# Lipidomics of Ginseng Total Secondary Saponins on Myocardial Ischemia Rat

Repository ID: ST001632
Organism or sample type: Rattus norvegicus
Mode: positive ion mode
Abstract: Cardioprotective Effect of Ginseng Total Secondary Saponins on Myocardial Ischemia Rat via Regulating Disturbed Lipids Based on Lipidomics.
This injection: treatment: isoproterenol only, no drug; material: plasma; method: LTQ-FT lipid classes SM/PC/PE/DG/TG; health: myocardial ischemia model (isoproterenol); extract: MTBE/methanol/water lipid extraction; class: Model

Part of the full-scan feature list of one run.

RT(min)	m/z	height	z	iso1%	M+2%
3.28	701.494	3.7e4	1	36	-
3.29	679.512	3.5e4	1	36	-
3.39	814.578	3.0e4	1	46	9
3.39	792.595	9.4e3	1	57	-
5.70	426.322	1.7e4	-	-	-
5.72	814.578	1.5e4	1	40	-
5.72	702.497	9.8e3	1	21	-
6.39	594.160	5.8e4	1	31	-
6.90	479.262	9.6e3	-	-	-
6.99	468.309	1.9e4	1	24	-
7.10	542.324	1.5e4	1	36	-
7.19	518.324	1.1e4	1	30	-
7.32	494.324	1.1e5	1	29	-
7.32	516.306	9.0e3	-	-	-
7.35	701.493	4.7e4	1	41	10
7.44	814.578	3.3e4	1	40	-
7.46	542.322	3.1e4	-	-	-
7.46	569.343	1.8e4	-	-	-
7.48	520.340	4.8e5	1	28	3
7.51	544.340	3.6e5	1	27	4
7.52	482.324	5.4e4	1	24	-
7.52	566.322	2.1e4	-	-	-
7.57	679.511	3.4e4	1	34	-
7.59	568.340	3.4e5	1	32	-
7.59	590.322	2.5e4	-	-	-
7.59	792.596	1.5e4	1	44	-
7.64	542.322	4.8e4	1	26	-
7.65	520.340	1.2e6	1	27	4
7.67	1039.673	9.0e4	1	67	-
7.68	1063.673	1.0e5	1	62	-
7.68	520.373	1.4e4	-	-	-
7.68	520.309	1.0e4	-	-	-
7.68	520.358	9.2e3	-	-	-
7.70	544.340	1.4e6	1	27	3
7.70	1087.674	5.5e4	-	-	-
7.70	520.327	2.9e4	-	-	-
7.70	520.332	2.9e4	-	-	-
7.70	520.352	1.3e4	-	-	-
7.71	566.322	4.2e4	-	-	-
7.79	502.293	1.8e4	-	-	-
7.81	496.325	1.3e4	-	-	-
7.86	496.340	1.4e6	1	24	2
7.86	991.673	1.1e5	1	52	11
7.86	518.322	8.0e4	1	25	-
7.87	508.340	9.2e3	-	-	-
7.89	570.356	2.2e4	-	-	-
7.89	680.515	1.4e4	-	-	-
7.95	701.493	3.2e4	1	37	-
7.95	814.577	2.1e4	1	52	-
7.97	792.595	1.4e4	-	-	-
7.98	679.511	2.7e4	-	-	-
8.00	400.342	1.8e4	-	-	-
8.02	518.322	8.5e4	-	-	-
8.03	496.315	2.0e4	-	-	-
8.06	991.624	2.7e4	-	-	-
8.06	496.323	2.5e4	-	-	-
8.06	497.331	2.4e4	-	-	-
8.06	496.349	2.0e4	-	-	-
8.09	496.340	2.9e6	1	25	2
8.09	991.672	1.1e6	1	51	14
8.09	992.583	1.2e4	-	-	-
8.11	1013.655	2.7e4	-	-	-
8.21	498.347	1.6e4	-	-	-
8.21	546.356	1.6e4	-	-	-
8.23	792.595	1.8e4	1	46	-
8.24	701.493	3.3e4	-	-	-
8.24	814.578	2.4e4	1	40	-
8.29	426.358	1.2e4	-	-	-
8.31	522.340	1.2e4	-	-	-
8.34	544.337	6.4e4	1	26	-
8.36	522.355	1.1e6	1	27	3
8.36	1043.705	4.5e4	1	65	-
8.43	482.361	1.2e5	1	25	-
8.47	480.345	3.0e4	1	24	14
8.48	403.233	5.2e4	1	23	-
8.48	827.440	2.6e4	1	51	-
8.48	572.371	1.4e4	-	-	-
8.50	425.215	3.4e4	-	-	-
8.62	510.355	1.7e5	1	26	3
8.62	532.338	1.1e4	-	-	-
8.63	701.493	4.3e4	1	38	10
8.63	548.371	3.4e4	1	29	-
8.63	815.581	1.2e4	1	42	-
8.70	508.376	8.1e4	1	25	4
8.88	793.600	1.1e4	-	-	-
8.89	524.356	1.9e4	-	-	-
8.92	524.371	2.0e6	1	26	3
8.92	1047.736	1.0e5	1	47	20
8.92	546.353	7.8e4	1	32	-
9.02	428.373	1.1e4	-	-	-
9.04	701.493	4.4e4	-	-	-
9.04	814.578	3.2e4	1	46	-
9.04	482.324	2.3e4	-	-	-
9.05	679.511	4.2e4	1	38	-
9.05	792.595	2.8e4	-	-	-
9.07	809.620	8.4e3	-	-	-
9.13	524.371	6.8e6	1	26	3
9.13	1047.736	1.1e6	1	57	16
9.17	524.392	3.2e4	-	-	-
9.17	1069.719	2.4e4	-	-	-
9.17	524.311	1.9e4	-	-	-
9.17	527.379	1.7e4	-	-	-
9.17	524.305	9.8e3	-	-	-
9.17	524.291	8.8e3	-	-	-
9.24	1005.689	4.1e4	1	82	-
9.25	546.353	1.1e5	1	26	-
9.25	482.324	1.0e5	1	23	-
9.33	550.387	1.1e5	1	35	-
9.50	510.392	2.8e4	1	23	-
9.50	539.390	1.8e4	-	-	-
9.51	560.369	1.5e4	-	-	-
9.51	508.376	1.3e4	-	-	-
9.63	538.387	6.7e4	1	24	-
9.68	425.215	8.3e3	-	-	-
9.79	588.409	1.4e4	-	-	-
9.79	830.552	1.4e4	1	47	-
9.81	814.577	1.3e5	1	44	9
9.81	546.353	3.1e4	-	-	-
9.81	927.662	2.1e4	1	56	-
9.81	717.466	1.5e4	1	59	-
9.81	560.369	7.8e3	-	-	-
9.83	701.493	1.8e5	1	35	7
9.96	425.215	9.4e3	-	-	-
10.03	705.342	1.1e4	1	36	-
10.04	654.332	2.3e4	1	38	-
10.04	439.133	1.8e4	-	-	-
10.04	441.132	9.6e3	-	-	-
10.06	552.402	3.9e4	1	31	-
10.21	578.418	4.0e4	1	24	-
10.23	524.371	5.8e4	1	26	-
10.25	815.581	2.8e4	-	-	-
10.25	496.340	1.5e4	-	-	-
10.31	679.511	7.4e4	1	34	10
10.31	792.595	3.3e4	1	46	-
10.31	809.622	8.8e3	-	-	-
10.33	696.538	7.4e3	-	-	-
10.39	538.423	2.1e4	1	44	-
10.41	701.493	1.8e5	1	32	6
10.41	927.662	2.1e4	-	-	-
10.41	588.409	1.4e4	-	-	-
10.41	717.467	1.3e4	-	-	-
10.42	814.577	1.3e5	1	46	9
10.42	524.371	2.0e4	-	-	-
10.42	830.551	8.5e3	-	-	-
10.44	564.439	1.1e4	-	-	-
10.60	717.458	7.0e4	1	42	10
10.60	738.388	1.3e4	1	43	-
10.67	425.215	1.2e4	1	27	-
10.81	580.434	2.6e4	1	34	-
10.81	948.720	9.0e3	1	47	-
10.84	904.694	8.9e3	-	-	-
10.89	447.344	2.5e4	1	27	-
10.89	860.667	2.2e4	1	32	-
10.91	442.389	1.3e4	-	-	-
10.93	816.640	2.0e4	1	41	-
10.94	772.614	1.7e4	-	-	-
10.96	701.493	5.5e4	1	43	-
10.96	814.577	3.0e4	-	-	-
10.96	696.538	8.2e3	-	-	-
10.98	606.449	2.7e4	-	-	-
10.98	728.588	1.2e4	1	71	-
11.01	524.371	3.5e4	1	28	-
11.01	815.582	1.1e4	-	-	-
11.01	496.340	9.4e3	-	-	-
11.02	684.561	2.5e4	-	-	-
11.04	803.543	3.3e5	1	52	15
11.04	413.266	1.4e5	1	28	-
11.04	454.293	5.5e4	1	32	-
11.04	566.454	1.3e4	-	-	-
11.05	429.240	7.2e4	1	28	-
11.05	798.588	6.1e4	1	63	12
11.05	819.517	2.2e4	1	58	-
11.05	640.535	1.8e4	-	-	-
11.07	403.233	1.1e4	-	-	-
11.30	835.522	1.0e4	-	-	-
11.32	598.431	3.3e4	1	30	-
11.40	473.318	1.6e4	-	-	-
11.40	541.355	1.6e4	-	-	-
11.42	608.465	4.6e4	1	39	-
11.47	634.480	1.8e4	1	48	-
11.58	801.552	6.1e4	1	47	-
11.71	828.553	6.0e4	1	57	-
11.71	717.554	2.8e4	-	-	-
11.71	524.371	2.3e4	-	-	-
11.73	675.543	4.5e5	1	39	9
11.73	697.525	2.6e4	-	-	-
11.74	809.623	1.2e4	-	-	-
11.76	701.493	1.4e5	1	32	-
11.76	814.578	1.1e5	1	46	-
11.77	775.575	1.4e5	1	59	-
11.77	778.537	6.7e4	-	-	-
11.79	701.558	3.0e6	1	40	8
11.79	723.541	2.4e5	1	37	-
11.80	780.554	1.6e5	1	42	-
11.82	806.572	3.0e4	-	-	-
11.82	803.541	1.6e4	-	-	-
11.83	804.554	1.7e5	1	60	-
11.85	854.569	3.9e5	1	50	13
11.90	425.215	1.4e4	-	-	-
11.91	754.538	7.2e4	1	38	-
11.91	727.575	3.5e4	-	-	-
11.91	774.563	1.9e4	-	-	-
11.96	730.538	1.6e5	1	36	-
11.96	689.559	9.2e4	1	54	-
11.96	852.552	3.1e4	-	-	-
11.97	830.569	1.1e6	1	53	14
11.97	792.553	5.5e4	-	-	-
11.99	780.554	3.2e5	1	45	10
11.99	679.511	8.6e4	1	35	-
11.99	792.596	6.6e4	-	-	-
12.00	876.559	3.3e5	1	44	-
12.00	859.533	7.1e4	-	-	-
12.00	599.503	3.4e4	-	-	-
12.00	809.623	1.7e4	-	-	-
12.03	806.569	2.9e6	1	49	12
12.03	756.554	5.1e5	1	51	11
12.03	403.284	8.9e4	-	-	-
12.03	793.599	3.1e4	-	-	-
12.05	852.560	1.5e5	1	54	-
12.05	719.570	4.2e4	-	-	-
12.06	902.575	3.8e4	-	-	-
12.08	782.568	1.8e6	1	44	11
12.08	804.552	6.5e4	1	53	-
12.09	768.553	6.3e4	-	-	-
12.12	828.552	6.9e4	1	37	-
12.14	744.553	7.6e4	1	74	-
12.15	806.569	4.9e6	1	45	11
12.15	403.284	1.3e5	2	41	-
12.17	703.574	4.5e6	1	37	8
12.18	403.291	1.4e4	-	-	-
12.21	832.585	2.9e5	1	53	14
12.21	706.538	8.1e4	-	-	-
12.21	725.557	5.9e4	-	-	-
12.23	729.591	2.1e5	1	41	-
12.26	808.585	4.5e5	1	46	15
12.26	732.554	1.7e5	1	40	-
12.27	782.568	8.3e6	1	40	9
12.27	804.551	7.9e4	-	-	-
12.29	705.591	5.2e4	-	-	-
12.32	904.591	2.7e5	-	-	-
12.32	759.532	3.3e4	-	-	-
12.35	758.568	5.2e6	1	44	10
12.38	758.523	5.6e4	-	-	-
12.38	758.609	3.7e4	-	-	-
12.39	780.550	5.8e4	-	-	-
12.39	758.495	3.1e4	-	-	-
12.41	784.584	1.7e6	1	48	11
12.41	905.595	1.3e5	-	-	-
12.41	806.568	5.0e4	-	-	-
12.44	716.522	5.7e4	-	-	-
12.45	766.574	2.4e5	1	52	-
12.45	796.585	1.8e5	1	51	-
12.45	746.568	3.5e4	-	-	-
12.48	768.590	5.1e5	1	53	12
12.48	906.607	6.0e4	-	-	-
12.50	834.600	4.1e6	1	51	15
12.50	417.300	1.2e5	-	-	-
12.50	856.582	6.5e4	1	62	-
12.50	793.593	3.6e4	-	-	-
12.53	772.585	2.4e5	1	48	-
12.54	794.606	2.7e5	1	47	-
12.54	744.590	1.0e5	-	-	-
12.54	792.594	4.4e4	-	-	-
12.56	734.569	1.5e6	1	40	-
12.57	731.606	7.1e5	1	44	-
12.59	836.617	4.3e5	1	46	-
12.60	760.585	1.8e6	1	42	12
12.62	405.300	1.7e5	2	52	-
12.63	810.600	6.6e6	1	48	12
12.68	786.599	8.6e6	1	42	11
12.71	786.655	3.6e4	-	-	-
12.72	808.583	8.4e4	-	-	-
12.74	836.616	1.8e5	-	-	-
12.74	768.554	1.0e5	1	63	-
12.75	812.616	7.6e5	1	53	17
12.77	809.587	2.9e4	-	-	-
12.78	744.553	1.2e5	-	-	-
12.78	824.616	1.1e5	1	45	-
12.78	794.605	6.8e4	-	-	-
12.78	812.586	2.5e4	-	-	-
12.80	720.590	1.6e5	1	47	-
12.80	774.600	5.7e4	-	-	-
12.81	746.605	3.5e5	1	46	-
12.81	834.599	5.3e4	-	-	-
12.81	744.590	3.5e4	-	-	-
12.83	838.632	3.1e5	1	62	15
12.83	800.616	2.9e5	1	48	-
12.83	796.621	1.8e5	1	49	-
12.83	783.573	2.3e4	-	-	-
12.86	634.540	1.9e4	-	-	-
12.87	772.621	4.4e4	1	60	-
12.89	752.559	8.3e4	1	52	-
12.91	762.600	1.3e6	1	47	12
12.91	784.583	6.6e4	1	40	-
12.94	788.616	1.9e6	1	49	13
12.94	812.602	2.1e4	-	-	-
12.95	759.638	1.9e5	1	58	-
12.97	788.586	4.7e4	1	45	-
12.98	811.668	1.4e6	1	51	13
12.98	814.632	2.8e5	1	52	12
12.98	833.650	5.7e4	-	-	-
13.00	785.653	3.8e5	1	51	11
13.01	840.647	4.6e4	-	-	-
13.03	785.622	8.2e3	-	-	-
13.04	758.569	9.5e4	1	44	-
13.04	636.556	9.4e4	-	-	-
13.04	807.573	1.0e4	-	-	-
13.06	782.569	3.8e4	-	-	-
13.06	866.664	2.3e4	-	-	-
13.06	808.586	1.7e4	-	-	-
13.09	822.637	1.6e4	-	-	-
13.10	638.571	9.3e4	-	-	-
13.10	802.632	2.9e4	-	-	-
13.12	773.653	7.2e4	1	63	-
13.13	824.653	5.8e4	-	-	-
13.13	761.590	1.6e4	-	-	-
13.15	721.506	3.1e4	-	-	-
13.16	680.480	5.1e5	1	46	11
13.16	723.511	6.1e4	1	54	-
13.18	663.453	3.9e5	1	45	9
13.18	799.668	2.4e5	1	56	15
13.18	874.564	4.2e4	-	-	-
13.18	750.558	2.9e4	-	-	-
13.19	731.491	2.4e5	1	46	12
13.19	764.574	4.7e4	-	-	-
13.19	708.511	4.1e4	-	-	-
13.19	736.543	3.6e4	-	-	-
13.19	814.577	3.6e4	-	-	-
13.19	701.494	3.4e4	-	-	-
13.22	790.632	2.1e5	1	58	10
13.22	816.648	8.8e4	1	47	-
13.24	782.607	2.1e4	-	-	-
13.25	834.598	1.7e4	-	-	-
13.27	813.683	3.6e6	-	-	-
13.27	815.690	4.3e5	-	-	-
13.27	407.343	4.0e4	-	-	-
13.28	814.720	2.2e4	-	-	-
13.30	813.757	1.9e4	-	-	-
13.31	814.687	1.7e6	-	-	-
13.31	787.669	1.1e6	1	44	12
13.31	835.666	1.3e5	-	-	-
13.31	816.694	7.8e4	-	-	-
13.31	842.663	6.6e4	-	-	-
13.31	868.680	4.4e4	-	-	-
13.31	851.640	2.9e4	-	-	-
13.31	813.721	2.2e4	-	-	-
13.31	813.616	2.2e4	-	-	-
13.31	813.744	1.9e4	-	-	-
13.31	813.710	1.6e4	-	-	-
13.33	905.680	1.5e4	-	-	-
13.33	813.771	1.3e4	-	-	-
13.34	809.651	4.0e4	-	-	-
13.38	810.681	2.7e4	1	36	-
13.38	784.667	2.6e4	-	-	-
13.41	815.703	4.6e4	1	78	-
13.42	878.701	2.6e4	-	-	-
13.44	806.569	2.0e4	1	68	-
13.44	703.574	1.5e4	-	-	-
13.44	810.634	1.5e4	-	-	-
13.45	852.684	2.3e4	-	-	-
13.47	856.679	2.5e4	-	-	-
13.48	801.684	1.9e6	1	47	12
13.48	827.700	1.3e5	1	52	-
13.48	823.666	1.3e5	1	41	-
13.48	400.842	5.2e4	-	-	-
13.48	839.640	2.0e4	-	-	-
13.48	835.602	1.5e4	-	-	-
13.48	788.618	1.1e4	-	-	-
13.48	760.573	8.0e3	-	-	-
13.51	810.625	1.1e4	-	-	-
13.53	783.573	1.7e4	-	-	-
13.54	620.561	6.5e4	1	44	-
13.54	798.681	3.4e4	-	-	-
13.54	830.708	2.2e4	-	-	-
13.56	814.577	3.8e4	-	-	-
13.57	701.494	4.1e4	-	-	-
13.57	808.584	1.7e4	-	-	-
13.59	681.518	1.3e4	-	-	-
13.61	777.418	2.3e4	-	-	-
13.62	803.702	1.2e4	-	-	-
13.64	837.682	2.0e5	1	49	13
13.64	841.715	1.9e5	1	54	17
13.64	870.696	7.6e4	1	41	-
13.64	647.459	6.8e4	-	-	-
13.64	782.569	3.6e4	-	-	-
13.64	834.601	2.5e4	-	-	-
13.65	815.698	5.0e6	1	46	10
13.65	407.850	1.4e5	2	38	-
13.65	853.656	4.4e4	-	-	-
13.65	407.855	2.5e4	-	-	-
13.70	648.629	7.3e4	1	44	-
13.70	622.614	3.0e4	-	-	-
13.73	812.697	8.9e4	1	37	-
13.76	998.290	2.1e4	1	95	-
13.80	596.561	1.8e4	-	-	-
13.82	829.715	3.4e5	1	51	14
13.82	622.577	1.6e5	1	45	-
13.82	851.697	3.1e4	1	69	-
13.82	810.624	1.3e4	-	-	-
13.83	643.506	4.2e4	1	33	-
